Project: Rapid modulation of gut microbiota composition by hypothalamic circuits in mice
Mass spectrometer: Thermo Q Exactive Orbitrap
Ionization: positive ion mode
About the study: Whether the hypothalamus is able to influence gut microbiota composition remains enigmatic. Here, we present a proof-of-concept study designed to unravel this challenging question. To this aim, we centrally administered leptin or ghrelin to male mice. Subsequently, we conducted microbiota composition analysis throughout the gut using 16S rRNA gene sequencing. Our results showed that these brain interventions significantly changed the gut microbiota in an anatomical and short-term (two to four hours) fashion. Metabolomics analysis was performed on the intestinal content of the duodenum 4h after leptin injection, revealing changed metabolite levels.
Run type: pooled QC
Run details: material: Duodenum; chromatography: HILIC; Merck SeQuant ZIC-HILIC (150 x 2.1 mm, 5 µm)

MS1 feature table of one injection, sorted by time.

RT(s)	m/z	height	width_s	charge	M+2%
989	84.0574	5.1e5	84	-	-
989	175.1252	4.8e5	13	-	-
989	347.2285	3.9e5	16	1	-
989	158.0924	2.9e5	16	-	-
989	175.1292	2.6e5	10	-	-
989	303.2022	1.9e5	13	-	-
989	358.1845	1.5e5	13	-	-
989	184.1442	1.2e5	16	-	-
989	207.1089	6.7e4	13	-	-
989	212.1391	6.6e4	16	-	-
989	157.1084	4.9e4	48	-	-
989	297.0251	3.7e4	13	-	-
992	349.2302	1.3e6	13	1	-
992	197.1008	1.0e6	19	1	-
992	176.1164	1.0e6	13	1	-
992	79.9898	8.6e5	142	-	-
992	489.1144	6.6e5	19	1	-
992	130.0975	4.3e5	16	-	-
992	371.2120	2.3e5	13	-	-
992	184.1239	1.6e5	13	-	-
992	275.0434	1.2e5	16	-	-
992	663.2269	7.7e4	13	-	-
992	213.0746	7.2e4	19	-	-
992	243.0934	4.4e4	13	-	-
992	444.2811	4.1e4	13	-	-
996	375.2345	3.0e5	16	-	-
996	278.1529	1.4e5	22	1	-
996	219.0828	9.1e4	19	-	-
996	191.1155	8.4e4	13	-	-
996	511.2910	4.9e4	13	-	-
996	185.1161	4.9e4	22	-	-
996	408.2212	4.6e4	13	-	-
996	389.2580	4.0e4	39	-	-
999	361.1978	1.9e5	16	-	-
999	191.1390	9.4e4	16	-	-
999	511.0963	7.3e4	22	-	-
999	282.0781	6.3e4	19	-	-
999	260.0963	5.8e4	19	-	-
999	381.2234	5.1e4	13	-	-
1002	170.0923	1.4e6	16	1	-
1002	246.1809	7.7e5	16	-	-
1002	338.1818	3.9e5	13	-	-
1002	260.1715	2.4e5	13	-	-
1002	241.1292	2.0e5	13	-	-
1002	181.1334	1.2e5	16	-	-
1002	83.0810	1.0e5	19	-	-
1002	199.1316	7.7e4	16	-	-
1002	480.2558	4.6e4	13	-	-
1002	90.0578	3.8e4	19	-	-
1005	123.0552	8.1e5	26	-	-
1005	206.0552	1.7e5	116	-	-
1005	110.0600	9.0e4	55	-	-
1005	360.2235	7.6e4	13	-	-
1005	158.9640	4.5e4	13	-	-
1008	317.2180	3.9e5	16	-	-
1008	249.0955	1.5e5	13	-	-
1008	338.2069	1.3e5	13	-	-
1008	298.1505	1.2e5	13	-	-
1008	374.2394	8.8e4	19	-	-
1008	186.1237	7.6e4	16	-	-
1008	575.2238	6.9e4	19	-	-
1008	424.7401	5.9e4	13	-	-
1008	172.1205	4.9e4	22	-	-
1008	710.8714	3.9e4	13	-	-
1008	241.0016	3.8e4	13	-	-
1008	95.0572	3.7e4	61	-	-
1012	570.3241	1.0e6	19	1	6
1012	347.2284	3.4e5	16	-	-
1012	294.2171	2.6e5	13	-	-
1012	333.2127	2.2e5	16	-	-
1012	333.1917	1.3e5	16	-	-
1012	285.1189	1.1e5	13	-	-
1012	592.3058	9.3e4	13	-	-
1012	285.6656	9.1e4	16	-	-
1012	459.2919	7.7e4	13	-	-
1012	492.2415	6.9e4	67	-	-
1012	300.2013	5.0e4	145	-	-
1012	483.2922	4.4e4	13	-	-
1012	83.0702	4.4e4	58	-	-
1012	173.0921	4.3e4	235	-	-
1012	340.1612	4.3e4	16	-	-
1012	292.2016	4.1e4	16	-	-
1012	171.1127	3.9e4	35	-	-
1012	404.2493	3.7e4	22	-	-
1015	214.6468	1.0e6	16	2	-
1015	242.6417	3.8e5	13	2	-
1015	343.2083	3.7e5	19	1	-
1015	147.1068	3.4e5	13	-	-
1015	160.0968	2.2e5	155	-	-
1015	136.0481	1.9e5	187	-	-
1015	247.0373	1.8e5	16	-	-
1015	154.1235	1.7e5	16	-	-
1015	373.2187	1.3e5	22	-	-
1015	414.2456	1.3e5	19	-	-
1015	575.3144	1.1e5	13	1	-
1015	114.0622	1.1e5	58	-	-
1015	288.2277	6.7e4	16	-	-
1018	272.1713	6.7e5	13	-	-
1018	293.2179	4.5e5	13	-	-
1018	137.1034	3.5e5	13	-	-
1018	169.0946	3.4e5	16	-	-
1018	129.1022	3.3e5	16	-	-
1018	148.1098	3.1e5	13	-	-
1018	187.1804	2.7e5	16	-	-
1018	191.0766	2.4e5	19	-	-
1018	216.2069	2.0e5	13	-	-
1018	347.1371	1.8e5	13	-	-
1018	276.1914	1.7e5	10	-	-
1018	312.1774	1.6e5	22	-	-
1018	342.1767	1.0e5	16	-	-
1018	438.2341	1.0e5	13	-	-
1018	330.1782	9.5e4	13	-	-
1018	269.0191	7.4e4	16	-	-
1018	209.1031	5.8e4	19	-	-
1018	136.5894	5.3e4	13	-	-
1018	264.0274	5.0e4	19	-	-
1018	167.0819	4.2e4	22	-	-
1018	116.0818	4.0e4	35	-	-
1018	183.1128	3.9e4	23	-	-
1018	160.1807	3.7e4	23	-	-
1018	341.2177	3.6e4	19	-	-
1021	232.1653	5.7e5	13	-	-
1021	386.2393	1.5e5	16	-	-
1021	462.2668	1.4e5	13	-	-
1021	417.2447	8.5e4	13	-	-
1021	560.3398	7.5e4	13	-	-
1021	323.1690	6.5e4	16	-	-
1024	310.1758	1.1e5	13	-	-
1024	645.3311	5.9e4	13	-	-
1024	284.1349	5.6e4	16	-	-
1028	185.1284	1.4e6	19	2	-
1028	369.2492	6.3e5	19	1	-
1028	506.3008	1.3e5	13	2	-
1028	361.2188	1.2e5	16	-	-
1028	268.1627	5.5e4	13	-	-
1031	141.1134	6.8e5	74	-	-
1031	205.1546	4.5e5	13	-	-
1031	123.5942	2.7e5	13	-	-
1031	475.2409	2.4e5	16	-	-
1031	241.1292	2.3e5	13	-	-
1031	66.0340	2.1e5	187	-	-
1031	290.1819	1.7e5	13	-	-
1031	249.0955	1.3e5	13	-	-
1031	228.1170	1.2e5	16	-	-
1031	227.1248	1.0e5	87	-	-
1031	110.0600	1.0e5	36	-	-
1031	430.2403	5.3e4	16	-	-
1031	650.3821	4.0e4	16	2	-
1031	95.0240	3.8e4	525	-	-
1034	257.1241	1.1e6	13	1	-
1034	62.0603	4.1e5	65	-	-
1034	329.1928	3.2e5	13	-	-
1034	279.1061	1.8e5	13	-	-
1034	430.2655	7.7e4	13	-	-
1034	597.8536	4.3e4	23	2	-
1034	402.2454	4.2e4	19	-	-
1037	473.2715	7.0e4	13	-	-
1037	386.2140	5.1e4	13	-	-
1037	233.0218	4.4e4	16	-	-
1037	96.0573	3.9e4	29	-	-
1041	260.1966	4.5e5	16	-	-
1041	115.0866	1.9e5	29	-	-
1041	345.2129	1.7e5	23	-	-
1041	475.2872	9.9e4	16	-	-
1041	177.0609	8.3e4	19	-	-
1044	317.1928	6.8e5	13	-	-
1044	338.1818	6.1e5	13	1	-
1044	115.0695	5.9e5	23	-	-
1044	86.0964	5.5e5	16	-	-
1044	94.0620	4.1e5	16	-	-
1044	177.1022	4.1e5	10	-	-
1044	146.0811	3.4e5	19	-	-
1044	160.0756	2.8e5	10	-	-
1044	315.2023	2.1e5	23	-	-
1044	244.1653	1.9e5	16	-	-
1044	162.0760	1.1e5	19	-	-
1044	187.1441	8.6e4	16	-	-
1044	418.2655	8.1e4	13	-	-
1044	138.1157	8.0e4	16	-	-
1044	164.0917	7.1e4	23	-	-
1044	152.0541	6.8e4	42	-	-
1044	105.0739	5.0e4	20	-	-
1044	144.1383	4.2e4	531	-	-
1044	168.1131	4.2e4	26	-	-
1044	491.2466	4.1e4	13	-	-
1047	144.9821	1.6e6	23	-	-
1047	150.0583	1.3e6	32	-	-
1047	122.0844	1.0e6	26	-	-
1047	74.0601	9.3e5	113	-	-
1047	156.0721	2.4e5	52	-	-
1047	70.0653	1.7e5	36	-	-
1047	262.1758	1.2e5	16	-	-
1047	333.2128	8.5e4	16	-	-
1047	359.2032	7.6e4	19	-	-
1047	133.0317	7.5e4	64	-	-
1047	397.2080	7.2e4	13	-	-
1047	79.0431	7.0e4	36	-	-
1047	346.2077	5.0e4	23	-	-
1047	121.0841	4.2e4	23	-	-
1047	152.1070	4.0e4	551	-	-
1054	310.1758	2.0e5	16	-	-
1054	428.7840	1.2e5	16	-	-
1054	278.1280	1.0e5	35	-	-
1054	114.0624	9.2e4	39	-	-
1054	298.1506	6.9e4	19	-	-
1054	390.2343	6.2e4	13	-	-
1054	244.1289	5.5e4	13	-	-
1054	388.2300	5.2e4	13	-	-
1057	284.1350	5.1e5	13	-	-
1057	306.1170	1.2e5	13	-	-
1057	255.1450	4.5e4	13	-	-
1057	303.1771	4.1e4	23	-	-
1060	243.1086	4.7e5	23	-	-
1060	288.2278	4.4e5	16	1	-
1060	347.2033	1.4e5	16	-	-
1060	144.6177	1.2e5	13	-	-
1060	218.1498	8.3e4	13	-	-
1063	270.1194	5.3e5	19	1	-
1063	260.1715	1.9e5	16	-	-
1063	292.1013	1.3e5	16	-	-
1063	213.6391	9.5e4	16	-	-
1063	301.1867	9.4e4	16	-	-
1063	250.1218	8.1e4	16	-	-
1063	402.2343	7.2e4	13	-	-
1067	289.1868	3.8e5	13	-	-
1067	62.0603	3.6e5	129	-	-
1067	83.0629	3.4e5	32	-	-
1067	235.0800	1.3e5	16	-	-
1070	265.0905	8.9e4	23	-	-
1070	169.0971	4.0e4	232	-	-
1073	144.9821	1.4e6	22	-	-
1073	88.0757	1.2e6	119	-	-
1073	61.0399	2.7e5	32	-	-
1073	331.1972	1.6e5	16	-	-
1073	138.1025	5.3e4	19	-	-
1073	336.2437	4.2e4	32	-	-
1076	513.3085	1.4e5	16	2	-
1076	268.1378	1.2e5	13	-	-
1076	155.0814	4.8e4	245	-	-
1076	183.9651	4.0e4	84	-	-
1079	167.1179	1.2e5	19	-	-
1079	173.1649	1.0e5	13	-	-
1079	344.1561	5.5e4	13	-	-
1083	302.2435	2.3e5	19	-	-
1083	319.1973	1.7e5	26	-	-
1083	365.2388	5.9e4	13	-	-
1086	144.9821	1.5e6	19	-	-
1086	83.0808	1.4e5	48	-	-
1086	287.2438	1.1e5	13	-	-
1086	333.1877	1.0e5	13	-	-
1086	114.0623	8.9e4	55	-	-
1086	317.1930	8.5e4	16	-	-
1086	81.0642	4.2e4	168	-	-
1086	144.6177	3.9e4	13	-	-
1089	232.1402	4.6e5	16	-	-
1089	349.2078	4.5e5	13	1	-
1089	298.1483	1.4e5	16	-	-
1089	275.1711	1.4e5	16	-	-
1089	371.1897	8.1e4	13	-	-
1092	170.1651	4.2e5	19	1	-
1092	305.1815	2.0e5	16	-	-
1092	199.1428	1.2e5	13	-	-
1092	327.1635	5.3e4	16	-	-
1092	96.0572	4.1e4	23	-	-
1095	202.1912	9.1e4	13	-	-
1095	347.2030	8.8e4	23	-	-
1095	332.1925	7.6e4	23	-	-
1095	345.2127	5.3e4	19	-	-
1099	218.1498	1.5e6	13	1	-
1099	84.0574	4.1e5	48	-	-
1099	240.1316	2.1e5	13	-	-
1099	262.1135	7.0e4	13	-	-
1099	95.0572	3.8e4	345	-	-
1102	88.0757	1.2e6	16	-	-
1102	82.0481	6.1e5	23	-	-
1102	141.1134	6.0e5	45	-	-
1102	61.0399	2.8e5	13	-	-
1102	83.0401	1.4e5	23	-	-
1102	83.0812	1.0e5	13	-	-
1102	526.3603	6.7e4	19	-	-
1102	185.1648	5.3e4	13	-	-
1102	351.2426	4.8e4	19	-	-
1105	289.1615	2.7e5	16	-	-
1105	303.1772	1.9e5	13	-	-
1105	134.0634	9.9e4	235	-	-
1105	363.1981	8.7e4	16	-	-
1105	114.0625	6.5e4	183	-	-
1108	270.1421	2.7e5	13	-	-
1108	291.1846	2.2e5	16	1	-
1108	144.1019	2.0e5	16	-	-
1108	292.1240	5.6e4	13	-	-
1112	161.1284	1.2e6	16	1	-
1112	204.1342	4.0e5	16	1	-
1112	122.0712	7.1e4	100	-	-
1112	226.1160	5.8e4	13	-	-
1112	572.2417	5.3e4	26	-	-
1115	139.0978	2.6e5	23	-	-
1115	319.1720	5.7e4	16	-	-
1115	346.2080	4.1e4	26	-	-
1118	262.1507	9.8e5	16	1	-
1118	246.1558	4.7e5	16	-	-
1118	284.1327	9.1e4	26	-	-
1118	83.0410	5.9e4	39	-	-
1124	206.1518	2.7e5	19	2	-
1124	261.1554	2.3e5	16	-	-
1124	283.1373	6.9e4	13	-	-
1124	341.1563	5.6e4	19	-	-
1128	218.1497	4.4e5	16	-	-
1128	275.1710	2.4e5	13	-	-
1128	335.1922	6.2e4	13	-	-
1128	314.1454	5.6e4	16	-	-
1128	318.1767	4.9e4	13	-	-
1128	202.1913	3.8e4	32	-	-
1128	140.1069	3.8e4	416	-	-
1128	96.0573	3.7e4	35	-	-
1131	175.1440	7.2e4	16	-	-
1131	376.2185	6.2e4	13	-	-
1134	246.1809	7.1e4	16	-	-
1134	291.1658	5.7e4	16	-	-
1137	234.1446	7.6e5	16	1	-
1137	256.1264	1.3e5	16	-	-
1137	130.1339	1.0e5	13	-	-
1137	349.1825	6.4e4	13	-	-
1144	61.0399	3.0e5	74	-	-
1144	90.9766	1.4e5	403	-	-
1144	132.0963	5.8e4	16	-	-
1147	90.0913	1.4e6	586	-	-
1147	88.0757	1.3e6	61	-	-
1147	141.1134	5.7e5	19	-	-
1147	173.0784	3.0e5	506	-	-
1147	151.0964	2.5e5	535	1	14
1147	168.1230	2.2e5	631	-	-
1147	110.0600	1.4e5	267	-	-
1147	158.0964	1.4e5	554	-	-
1147	156.1495	1.2e5	16	-	-
1147	97.0396	7.3e4	868	-	-
1147	208.9182	7.2e4	100	-	-
1147	121.9744	4.8e4	109	-	-
1147	170.1175	4.1e4	328	-	-
1150	150.0583	1.2e6	35	-	-
1150	139.1190	1.0e6	26	-	-
1150	74.0601	9.6e5	164	-	-
1150	123.0552	9.0e5	406	-	-
1150	104.0706	8.9e5	29	1	-
1150	122.0844	7.8e5	45	-	-
1150	133.1052	7.6e5	26	-	-
1150	82.0481	6.0e5	180	-	-
1150	120.0655	5.3e5	142	1	-
1150	115.0695	4.2e5	283	-	-
1150	94.0525	4.0e5	329	-	-
1150	156.0721	2.5e5	48	-	-
1150	146.0811	2.5e5	35	-	-
1150	94.0621	2.4e5	32	-	-
1150	136.0617	2.4e5	32	-	-
1150	177.1022	2.1e5	22	-	-
1150	176.1134	2.0e5	145	-	-
1150	96.0443	1.9e5	641	-	-
1150	160.0756	1.5e5	22	-	-
1150	142.9480	1.2e5	106	-	-
1150	103.0866	1.1e5	26	-	-
1150	162.0760	9.3e4	35	-	-
1150	164.0918	7.6e4	32	-	-
1150	114.0622	7.5e4	135	-	-
1150	79.0431	6.9e4	38	-	-
1150	152.0541	5.7e4	51	-	-
1150	135.0028	5.6e4	184	-	-
1150	138.1157	5.5e4	22	-	-
1150	180.0866	5.3e4	16	-	-
1150	156.1131	5.1e4	19	-	-
1150	87.0440	3.9e4	39	-	-
1150	224.1854	3.8e4	261	-	-
1153	109.0761	9.1e4	22	-	-
1153	91.0520	6.7e4	38	-	-
1160	142.9385	5.8e4	106	-	-
1163	144.1495	7.5e4	13	-	-
1166	141.1134	5.0e5	19	-	-
1166	136.0617	1.7e5	32	-	-
1166	111.0917	9.1e4	125	-	-
1166	82.0527	5.0e4	51	-	-
1166	126.1277	4.2e4	402	-	-
1166	117.1386	4.1e4	22	-	-
1166	183.9746	3.7e4	71	-	-
1169	171.1491	5.5e5	753	-	-
1169	84.0574	3.6e5	29	-	-
1169	89.0791	6.2e4	548	-	-
1169	227.9254	4.4e4	103	-	-
1173	161.1648	1.0e5	19	-	-
1173	74.0976	7.5e4	23	-	-
1173	246.1810	5.8e4	16	-	-
1173	90.0582	4.0e4	48	-	-
1182	88.0757	1.3e6	35	-	-
1182	150.0583	7.3e5	13	-	-
1182	108.0574	6.0e4	36	-	-
1186	132.0767	8.0e5	13	-	-
1186	79.9898	7.1e5	23	-	-
1186	141.1134	4.9e5	23	-	-
1186	96.9218	4.3e4	84	-	-
1189	131.1291	1.4e6	16	1	-
1189	165.9254	7.9e4	106	-	-
1189	114.1026	4.0e4	13	-	-
